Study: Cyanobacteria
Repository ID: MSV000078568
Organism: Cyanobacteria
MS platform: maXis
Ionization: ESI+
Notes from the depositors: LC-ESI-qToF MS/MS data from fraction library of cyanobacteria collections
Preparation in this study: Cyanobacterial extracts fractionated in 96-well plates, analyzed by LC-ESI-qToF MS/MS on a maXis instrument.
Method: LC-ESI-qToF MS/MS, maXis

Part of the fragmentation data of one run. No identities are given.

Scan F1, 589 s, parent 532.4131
strong (>30%): 120.9626 160.9662 166.0865 173.0732 184.8851 199.1261 226.9457 263.8952 301.1740 361.1107 377.2036 377.8924 395.2314 398.9032 430.2766 434.1825 437.2524 445.8126 453.7772 459.8257 467.2469 469.7971 489.8185 494.2683 508.7527 515.7253 521.3751 521.8722 529.3177 529.8159 529.8743 530.2526 530.3753 530.8440

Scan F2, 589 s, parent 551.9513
strong (>30%): 141.1613 173.1465 211.1189 232.1248 243.1347 243.1702 250.1828 263.1425 265.1608 280.8944 310.1787 311.2979 326.2059 363.2393 394.8338 481.2497 484.7356 492.5483 515.3005 525.2874 533.5988 543.3846 543.8812 544.3780 544.8796 549.3318 549.4930 549.8196

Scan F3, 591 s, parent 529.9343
strong (>30%): 172.0565 173.1337 175.1324 226.9502 226.9751 232.1191 275.2696 339.1295 341.3362 358.2704 358.7757 361.2020 380.2799 380.7846 393.2383 395.2180 395.7291 420.8796 433.3168 443.3039 461.9712 471.7971 488.4723 492.4831 496.8164 508.3271 519.1757 521.3681 521.4455 521.8824 527.3873 527.6170 528.2983

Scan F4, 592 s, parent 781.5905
strong (>30%): 357.1526 567.3143 568.3148
medium (5-30%): 126.0876 163.0743 178.9881 179.1106 237.1125 257.1088 280.1685 282.2811 306.9040 316.1066 372.9884 373.1068 410.6864 430.9152 431.3187 441.1742 450.3044 470.3075 478.2258 485.2278 495.2920 511.2546 526.2882 567.3973 569.3223 593.3628 640.4430 641.3801 651.3768 652.3748 721.4702 763.4935 779.5168

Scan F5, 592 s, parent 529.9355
strong (>30%): 158.9580 158.9781 161.0954 181.1942 186.8935 247.8876 254.9148 254.9847 265.9529 320.2280 339.1396 362.9293 376.2085 386.3861 396.2280 428.2120 432.8866 437.2356 445.7759 470.3808 488.3145 490.9921 498.8997 501.1560 521.3624 522.3666 525.3162 526.3019 527.3951 528.3173

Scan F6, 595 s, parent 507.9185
strong (>30%): 161.0773 167.1011 175.0898 177.1101 188.1029 209.1024 211.2404 234.1120 246.1322 253.2898 254.1418 255.2892 258.2806 282.3138 283.0968 286.3141 342.1820 343.7317 362.2234 372.1614 373.2026 374.2144 402.8423 417.4970 425.3615 459.2966 465.0511 475.7860 490.5410 499.4229 499.8426 501.9702 505.3289

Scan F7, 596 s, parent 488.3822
strong (>30%): 173.0785 190.9744 199.1289 210.1139 218.9104 221.1392 226.9521 232.1218 253.0651 319.1277 349.1846 351.1994 351.2255 354.2531 375.1083 419.8875 421.9495 427.1963 427.2272 449.3700 453.4000 463.1862 467.3901 477.3285 478.4989 485.2857 485.3537 486.2530 486.2924 486.3890 486.5140

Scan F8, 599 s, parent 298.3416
strong (>30%): 129.9992 154.9860 184.8887 185.8854 186.8853 221.0835 233.1544 255.8530 256.0663 257.2460 257.2843 258.2728 268.9373 276.9631 277.0857 282.2677 296.2218 296.2869

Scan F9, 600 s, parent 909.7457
strong (>30%): 158.9605 191.1151 226.9497 288.9236 440.8816 498.8977 770.8322
medium (5-30%): 200.9477 216.9278 242.1588 265.9666 306.8866 355.1761 362.9345 414.3283 434.9138 452.7572 468.7981 478.5262 479.3929 485.3286 491.4773 495.3454 522.6057 566.8833 567.8915 591.4312 626.7822 709.7047 838.4635 838.8499 866.5344 904.6853 905.6831 906.5667 906.7062

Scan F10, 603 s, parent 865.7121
strong (>30%): 103.8546 226.9477 227.9568 243.9396 320.8657 322.8544 345.2099 376.8726 388.8427 400.8206 418.0145 449.4009 456.8275 488.8730 529.8459 550.7452 595.1635 599.4340 606.7651 634.8844 653.2636 660.8049 668.1548 708.6656 729.7040 731.7645 733.1433 735.5432 767.3668 803.8423 822.0625 861.6666 863.5312

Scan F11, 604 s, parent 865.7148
strong (>30%): 158.9624 226.9522 320.8621 799.5032
medium (5-30%): 44.9059 207.0961 209.0252 243.9318 253.8862 362.9189 375.2863 379.1554 379.1942 388.8701 389.8400 402.9390 430.9179 441.3124 446.7215 446.9024 456.8398 476.3515 485.7624 509.5036 515.1073 559.4476 562.2378 578.4399 601.2186 610.4522 700.7618 706.6272 730.2953 778.9901 862.6832 864.0282

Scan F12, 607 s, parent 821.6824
strong (>30%): 134.0903 158.9629 203.0690 226.9517 236.0990 245.9360 273.1868 294.9385 310.9895 325.1075 330.0169 339.1283 360.1476 362.9323 396.8340 430.9089 457.8271 465.0949 482.7711 499.8955 535.2882 570.9066 580.8451 592.7990 606.6865 612.3867 662.6103 722.6032 753.4899 754.4844 797.0234 800.6064 817.4411 817.6588 818.9212 819.3939

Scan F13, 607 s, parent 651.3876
strong (>30%): 559.2703 560.2728 633.2990
medium (5-30%): 204.1228 226.9581 243.9502 266.9633 311.1513 320.8624 332.8687 351.0549 378.9069 391.1540 408.4190 409.1594 458.2408 460.2147 471.3440 477.2559 485.2206 486.2411 487.2430 499.2097 512.9510 515.2361 531.2313 541.2197 559.0340 559.9049 587.2609 588.2714 589.5211 634.3060 647.4175 647.4681 649.4327

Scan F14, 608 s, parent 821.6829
strong (>30%): 117.0745 205.1192 226.9470 298.0092 339.2936 349.1706 362.9180 399.2486 441.2579 443.9166 447.8879 455.3484 524.8174 547.9888 551.0025 563.4707 684.6821 685.6666 693.4954 740.7941 784.1429 786.0557 793.0095 808.8840 817.6361 818.5178 819.4822

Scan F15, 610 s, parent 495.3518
strong (>30%): 226.9488 430.9131
medium (5-30%): 119.0746 158.9593 213.0494 243.2404 253.0969 270.3105 271.1509 288.9209 294.9306 300.0045 307.1301 351.1325 355.9822 357.1547 362.3033 362.9270 373.2068 402.6749 406.8029 407.7990 408.1728 409.2712 432.8030 435.8141 455.3347 457.8395 465.2576 472.1556 480.0720 492.5509 493.2245 493.2775 493.3461 493.4329

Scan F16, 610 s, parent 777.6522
strong (>30%): 62.0762 164.9192 226.9477 235.2098 265.1092 303.1912 305.1001 306.8979 321.8713 353.8938 371.1566 397.1548 401.2824 430.9088 441.3949 495.3046 496.2995 497.2998 521.3679 535.0345 592.8199 643.7803 646.8238 651.3635 675.4948 682.8228 702.8676 711.4010 713.5676 764.5812 773.4901 774.8616 775.9005

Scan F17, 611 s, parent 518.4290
strong (>30%): 305.1277 361.1894 473.3185 474.3231
medium (5-30%): 174.9399 175.1005 176.0287 184.8825 244.9393 248.9505 249.0665 249.9344 250.0697 270.3207 306.1360 333.7727 362.1979 371.1757 378.2642 379.1162 383.1180 417.2548 418.2527 419.2192 440.9309 448.3588 449.1346 452.3034 452.3753 473.0469 475.3268 485.2795 503.3249 513.3557 515.3879 516.3527

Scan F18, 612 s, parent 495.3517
strong (>30%): 158.9626 226.9490 362.9240 492.5523 493.5503
medium (5-30%): 139.0721 183.8371 266.9176 277.2711 294.9387 304.1731 353.2245 357.1402 369.2387 373.8921 382.8304 385.1860 386.0692 401.3902 410.1178 413.8017 415.2542 419.2627 427.0924 427.2569 428.2860 431.9305 448.6545 453.2823 453.7970 463.2814 469.7982 469.8974 476.3257 484.1147 492.2275

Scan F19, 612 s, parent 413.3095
strong (>30%): 95.0216 301.1416 410.4710 411.4754
medium (5-30%): 115.0719 164.0643 298.2289 302.1444 325.2010 338.0006 349.1779 349.2337 356.2720 370.9348 371.1668 375.8302 387.0827 411.3337

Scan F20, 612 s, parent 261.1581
strong (>30%): 173.1312 207.8645 245.0849 259.1020 259.2792

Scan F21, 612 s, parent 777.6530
strong (>30%): 216.9252 226.9544 242.9243 305.1736 311.9236 320.7374 362.9443 371.1648 372.1048 386.2296 413.2627 437.1910 442.8644 496.2714 502.8190 505.8940 567.3224 578.4114 595.3381 671.0028 775.4521 777.6588
medium (5-30%): 132.9887 197.9740 307.2039 365.1429 372.8230 385.2289 403.9425 505.3302 573.4681 605.4669 652.3434 759.5280 774.9090 775.4943

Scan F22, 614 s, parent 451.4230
strong (>30%): 239.0556 275.1601 385.2396 402.8541 413.2622 419.2513
medium (5-30%): 211.2432 227.9442 241.1958 284.8003 381.2954 382.8272 392.2437 409.1901 413.3998 419.1087 419.4632 434.7505 449.0538 449.1986 449.4414

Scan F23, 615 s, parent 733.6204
strong (>30%): 137.0536 164.9189 170.0052 200.9527 226.9512 252.8718 255.9318 261.1092 266.0851 270.9737 306.8915 317.2177 364.9290 426.1950 430.9174 445.8754 446.8635 465.4544 522.5950 523.3322 523.6008 528.8189 556.8931 566.8847 583.3983 593.3717 597.2515 600.9731 602.8232 638.7297 641.2471 645.4974 663.4850 667.3919 730.4656

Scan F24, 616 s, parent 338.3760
strong (>30%): 153.1243 321.3148
medium (5-30%): 95.0833 123.0442 123.1170 142.1208 145.0464 149.1327 151.1494 156.1397 163.1473 177.1550 191.1777 198.1843 200.9836 205.1924 208.2369 209.2244 212.1968 223.1737 227.2204 237.2188 238.2468 240.2384 241.1802 254.2470 268.2631 281.2711 296.2889 299.2943 300.2867 303.3033 304.3074 322.3172 327.2451 336.8588

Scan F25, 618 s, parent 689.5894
strong (>30%): 158.9641 164.0286 226.9569 265.1386 278.1499 282.8630 288.8253 349.3302 351.2186 352.8055 352.9043 381.2393 388.8661 411.2630 417.2417 437.1409 449.0001 461.2787 463.8168 488.7849 509.3599 531.3174 556.7583 564.2026 668.4479 673.2108 678.4570 686.4351 686.7242 687.4068 687.4445

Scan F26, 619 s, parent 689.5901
strong (>30%): 109.1013 135.0023 148.0054 199.9870 207.1022 209.0025 226.9472 248.1699 257.0612 272.9176 284.8113 327.1732 354.0932 355.1351 358.2510 361.9975 372.8157 430.2409 459.3494 486.7945 486.9262 520.2202 521.2875 522.5969 526.2795 554.8434 580.7741 584.8676 595.4265 621.4428 657.4065 666.6698 686.4348 687.3768 687.4277
medium (5-30%): 484.8556

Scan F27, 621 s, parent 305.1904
strong (>30%): 68.9454 143.9772 145.1257 158.9651 162.9022 177.0942 178.1446 260.1967 288.8889 303.1046 303.1528 303.1909 303.2290

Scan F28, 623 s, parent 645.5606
strong (>30%): 158.9614 226.9500 238.9032 242.9266 291.1493 305.2422 306.8925 355.0735 361.3374 362.9206 371.1715 376.8174 389.1594 401.3176 405.2302 410.4914 430.9246 442.0174 442.8702 507.2048 513.8329 566.8940 579.2283 582.3939 599.5052 600.8314 608.8142 611.9265 613.0643 613.3550 625.6395 643.2794 643.3414 643.4106 643.8903

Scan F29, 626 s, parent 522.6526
strong (>30%): 184.8871 270.3131 271.3117 520.5884
medium (5-30%): 158.9704 172.0774 211.0991 232.1828 241.2706 252.8819 268.2893 288.9436 298.3456 304.2736 320.8589 321.8694 384.0383 388.8496 397.1671 403.9463 439.8330 455.1738 477.3901 477.5771 480.5154 485.3106 488.8244 489.3174 490.5993 500.7725 501.9667 504.2120 505.6028 519.3165 520.5152 520.8323

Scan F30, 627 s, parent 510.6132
strong (>30%): 508.5804
medium (5-30%): 173.1519 226.9421 240.2637 242.9240 254.2834 255.2863 256.2585 262.8652 270.3062 288.9231 306.8948 308.8906 318.7833 320.8618 323.3370 381.7987 396.2829 425.1897 440.2585 441.1552 465.5196 466.4999 489.7926 494.5787 507.2979 507.3672 508.2952 508.3313 508.4135
